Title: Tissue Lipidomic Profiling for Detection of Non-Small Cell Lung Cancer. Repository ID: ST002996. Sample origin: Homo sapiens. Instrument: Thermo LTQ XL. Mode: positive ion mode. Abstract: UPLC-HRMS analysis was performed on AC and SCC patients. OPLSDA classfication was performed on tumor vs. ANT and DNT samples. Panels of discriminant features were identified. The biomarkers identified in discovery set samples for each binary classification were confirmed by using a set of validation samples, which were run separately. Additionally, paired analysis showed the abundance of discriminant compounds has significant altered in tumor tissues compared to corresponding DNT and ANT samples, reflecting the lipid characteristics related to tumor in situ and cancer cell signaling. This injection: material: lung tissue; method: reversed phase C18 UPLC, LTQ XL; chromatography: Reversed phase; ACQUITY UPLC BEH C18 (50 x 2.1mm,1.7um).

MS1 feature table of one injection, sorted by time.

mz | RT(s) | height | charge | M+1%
104.9732 | 941 | 1.2e5 | - | -
104.1374 | 941 | 1.1e5 | - | -
918.7527 | 943 | 2.0e6 | 1 | 66
949.7243 | 943 | 5.2e5 | 1 | 64
799.6197 | 943 | 4.3e5 | 1 | 46
965.6983 | 943 | 3.5e5 | - | -
889.6671 | 943 | 3.2e5 | 1 | 46
920.8225 | 943 | 1.9e5 | - | -
848.6804 | 943 | 1.8e5 | - | -
103.1275 | 943 | 1.5e5 | - | -
612.5553 | 943 | 1.4e5 | - | -
809.6619 | 944 | 5.4e5 | 1 | 47
745.6299 | 944 | 5.0e5 | 1 | 46
853.7660 | 944 | 1.6e5 | - | -
975.7373 | 944 | 1.3e5 | - | -
105.0853 | 944 | 1.3e5 | - | -
771.6455 | 946 | 1.1e6 | 1 | 41
864.7604 | 946 | 4.7e5 | 1 | 60
694.6116 | 946 | 3.7e5 | - | -
1058.8340 | 946 | 3.4e5 | 1 | 77
605.5492 | 946 | 2.9e5 | - | -
810.7156 | 946 | 2.6e5 | 1 | 54
692.6901 | 946 | 2.5e5 | - | -
680.6321 | 946 | 2.4e5 | - | -
663.6277 | 946 | 2.1e5 | - | -
751.6991 | 946 | 2.0e5 | - | -
1032.8174 | 946 | 2.0e5 | - | -
942.8095 | 946 | 1.4e5 | - | -
567.5726 | 946 | 1.1e5 | - | -
732.6892 | 946 | 1.1e5 | - | -
842.7220 | 948 | 2.2e6 | 1 | 59
573.4868 | 948 | 6.3e5 | - | -
879.2531 | 948 | 5.8e5 | 2 | 71
680.6891 | 948 | 5.5e5 | 1 | 46
787.6196 | 948 | 5.4e5 | 1 | 73
698.6649 | 948 | 4.9e5 | 1 | 65
732.7216 | 948 | 3.4e5 | 1 | 53
838.7462 | 948 | 3.0e5 | 1 | 67
722.7008 | 948 | 3.0e5 | - | -
720.6851 | 948 | 2.8e5 | - | -
710.6995 | 948 | 2.2e5 | - | -
708.6850 | 948 | 2.0e5 | - | -
825.6349 | 948 | 1.9e5 | - | -
709.6890 | 948 | 1.6e5 | - | -
447.3468 | 948 | 1.5e5 | - | -
150.1124 | 948 | 1.1e5 | - | -
970.7834 | 949 | 2.4e6 | 1 | 78
836.7683 | 949 | 1.9e6 | 1 | 54
830.7217 | 949 | 1.9e6 | 1 | 51
856.7375 | 949 | 9.1e5 | 1 | 58
724.6804 | 949 | 8.0e5 | 1 | 55
906.7529 | 949 | 2.8e5 | - | -
703.5735 | 949 | 2.0e5 | - | -
810.5999 | 949 | 1.8e5 | - | -
640.6610 | 949 | 1.2e5 | - | -
741.7132 | 949 | 1.2e5 | - | -
579.5337 | 949 | 1.2e5 | - | -
862.7847 | 951 | 2.0e6 | 1 | 57
996.7995 | 951 | 1.5e6 | 1 | 74
797.6612 | 951 | 1.1e6 | 1 | 62
724.7158 | 951 | 6.2e5 | 1 | 40
892.7918 | 951 | 5.3e5 | 1 | 62
1022.8153 | 951 | 4.2e5 | 1 | 54
866.7757 | 951 | 3.5e5 | 1 | 62
852.7606 | 951 | 2.5e5 | - | -
802.7629 | 951 | 2.4e5 | - | -
704.6907 | 951 | 2.3e5 | - | -
731.6894 | 951 | 2.0e5 | - | -
906.8091 | 951 | 1.7e5 | 1 | 61
711.6682 | 951 | 1.6e5 | - | -
195.0876 | 951 | 1.4e5 | - | -
680.4805 | 951 | 1.3e5 | - | -
914.8158 | 953 | 7.5e5 | 1 | 61
813.6365 | 953 | 6.5e5 | 1 | 61
889.8034 | 953 | 6.2e5 | - | -
102.1392 | 953 | 4.4e5 | - | -
865.6632 | 953 | 3.8e5 | - | -
918.8078 | 953 | 3.5e5 | 1 | 64
345.0866 | 953 | 2.7e5 | - | -
574.4902 | 953 | 2.4e5 | - | -
183.0862 | 953 | 2.0e5 | - | -
430.3760 | 953 | 1.9e5 | - | -
343.2949 | 953 | 1.5e5 | - | -
734.7013 | 953 | 1.4e5 | - | -
398.2324 | 953 | 1.4e5 | - | -
776.7471 | 953 | 1.2e5 | - | -
625.5181 | 954 | 5.5e5 | - | -
102.1003 | 954 | 3.2e5 | - | -
792.7807 | 954 | 1.8e5 | - | -
695.7122 | 954 | 1.6e5 | - | -
144.1746 | 954 | 1.5e5 | - | -
818.8013 | 954 | 1.5e5 | - | -
1124.8961 | 954 | 1.5e5 | - | -
562.4828 | 954 | 1.0e5 | - | -
901.7237 | 956 | 2.2e6 | 1 | 67
980.8620 | 956 | 1.8e6 | 1 | 61
966.8465 | 956 | 1.6e6 | 1 | 64
917.6982 | 956 | 1.4e6 | 1 | 64
940.8320 | 956 | 1.2e6 | 1 | 81
849.6933 | 956 | 7.4e5 | 1 | 59
706.7054 | 956 | 4.3e5 | 1 | 47
759.6458 | 956 | 4.0e5 | 1 | 44
926.8139 | 956 | 3.6e5 | - | -
105.1968 | 956 | 2.5e5 | - | -
1068.3448 | 956 | 2.3e5 | 1 | 84
799.6686 | 956 | 2.3e5 | - | -
912.7672 | 956 | 2.3e5 | - | -
425.3774 | 956 | 2.0e5 | - | -
826.7750 | 956 | 1.7e5 | - | -
850.7842 | 958 | 2.5e6 | 1 | 64
972.7990 | 958 | 2.3e6 | 1 | 67
875.7080 | 958 | 1.6e6 | 1 | 57
954.8459 | 958 | 1.2e6 | 1 | 71
891.6826 | 958 | 1.1e6 | 1 | 56
823.6770 | 958 | 9.2e5 | 1 | 47
888.7998 | 958 | 8.8e5 | - | -
915.7637 | 958 | 5.9e5 | 2 | 108
925.7240 | 958 | 5.9e5 | 1 | 73
839.6511 | 958 | 5.5e5 | 1 | 48
1004.8612 | 958 | 4.5e5 | 1 | 69
990.8480 | 958 | 4.4e5 | 1 | 67
712.6799 | 958 | 3.7e5 | 1 | 52
882.7563 | 958 | 3.6e5 | 1 | 82
624.5057 | 958 | 3.3e5 | - | -
750.6952 | 958 | 3.2e5 | - | -
866.6705 | 958 | 3.2e5 | - | -
409.3823 | 958 | 2.9e5 | - | -
738.7306 | 958 | 2.7e5 | 1 | 48
938.7868 | 958 | 2.3e5 | - | -
104.1283 | 958 | 1.6e5 | - | -
597.4869 | 958 | 1.5e5 | - | -
522.4591 | 958 | 1.5e5 | - | -
230.1396 | 958 | 1.3e5 | - | -
139.1228 | 958 | 1.3e5 | - | -
908.8262 | 958 | 1.2e5 | - | -
268.1541 | 958 | 1.2e5 | - | -
785.6610 | 959 | 1.0e6 | 1 | 57
102.3072 | 959 | 6.6e5 | - | -
941.6979 | 959 | 4.4e5 | 1 | 63
908.7676 | 959 | 4.1e5 | - | -
102.4187 | 959 | 4.0e5 | - | -
951.7382 | 959 | 3.5e5 | 1 | 65
105.1978 | 959 | 3.2e5 | - | -
102.3053 | 959 | 3.1e5 | - | -
967.7128 | 959 | 2.4e5 | - | -
105.3093 | 959 | 2.3e5 | - | -
775.6200 | 959 | 2.0e5 | - | -
1030.8762 | 959 | 1.9e5 | - | -
1016.8611 | 959 | 1.7e5 | - | -
428.3368 | 959 | 1.6e5 | - | -
146.9803 | 959 | 1.4e5 | - | -
344.2274 | 959 | 1.2e5 | - | -
801.6355 | 961 | 5.7e5 | 1 | 69
913.7788 | 961 | 1.5e5 | - | -
303.2249 | 961 | 1.2e5 | - | -
876.7987 | 963 | 2.4e6 | 1 | 62
102.5297 | 963 | 5.0e5 | - | -
738.6950 | 963 | 4.2e5 | 1 | 63
509.4555 | 963 | 3.8e5 | - | -
804.7765 | 963 | 3.1e5 | - | -
748.7158 | 963 | 2.5e5 | - | -
680.6982 | 963 | 2.1e5 | - | -
811.6770 | 964 | 1.2e6 | 1 | 62
998.8133 | 964 | 7.7e5 | 1 | 92
827.6516 | 964 | 7.6e5 | 1 | 51
623.5023 | 964 | 6.4e5 | - | -
429.3723 | 964 | 5.4e5 | - | -
627.5332 | 964 | 4.7e5 | - | -
708.7208 | 964 | 4.4e5 | 1 | 60
1024.8309 | 964 | 4.0e5 | 1 | 79
535.4711 | 964 | 3.9e5 | 1 | 40
909.7702 | 964 | 2.8e5 | - | -
680.5130 | 964 | 1.5e5 | - | -
453.8447 | 964 | 1.4e5 | - | -
192.0735 | 964 | 1.3e5 | - | -
884.7685 | 966 | 2.1e6 | 1 | 64
927.7383 | 966 | 8.7e5 | 1 | 55
102.5311 | 966 | 8.7e5 | - | -
773.6615 | 966 | 5.8e5 | 1 | 54
1006.8781 | 966 | 5.4e5 | 1 | 84
992.8606 | 966 | 5.2e5 | 1 | 94
943.7128 | 966 | 5.2e5 | 1 | 60
102.6427 | 966 | 5.1e5 | - | -
837.6931 | 966 | 4.9e5 | 1 | 68
934.7837 | 966 | 3.8e5 | - | -
853.6673 | 966 | 3.1e5 | 1 | 55
752.7470 | 966 | 3.0e5 | - | -
764.7108 | 966 | 2.9e5 | 1 | 57
495.4399 | 966 | 2.5e5 | - | -
952.2722 | 966 | 2.4e5 | 2 | 153
102.6409 | 966 | 2.0e5 | - | -
720.7211 | 966 | 2.0e5 | - | -
806.7985 | 966 | 1.9e5 | - | -
105.5323 | 966 | 1.3e5 | - | -
790.6384 | 966 | 1.2e5 | - | -
664.6015 | 968 | 1.8e6 | 1 | 55
799.6765 | 968 | 1.2e6 | 1 | 51
839.7876 | 968 | 9.3e5 | 1 | 29
815.6505 | 968 | 7.3e5 | 1 | 62
726.6942 | 968 | 3.9e5 | - | -
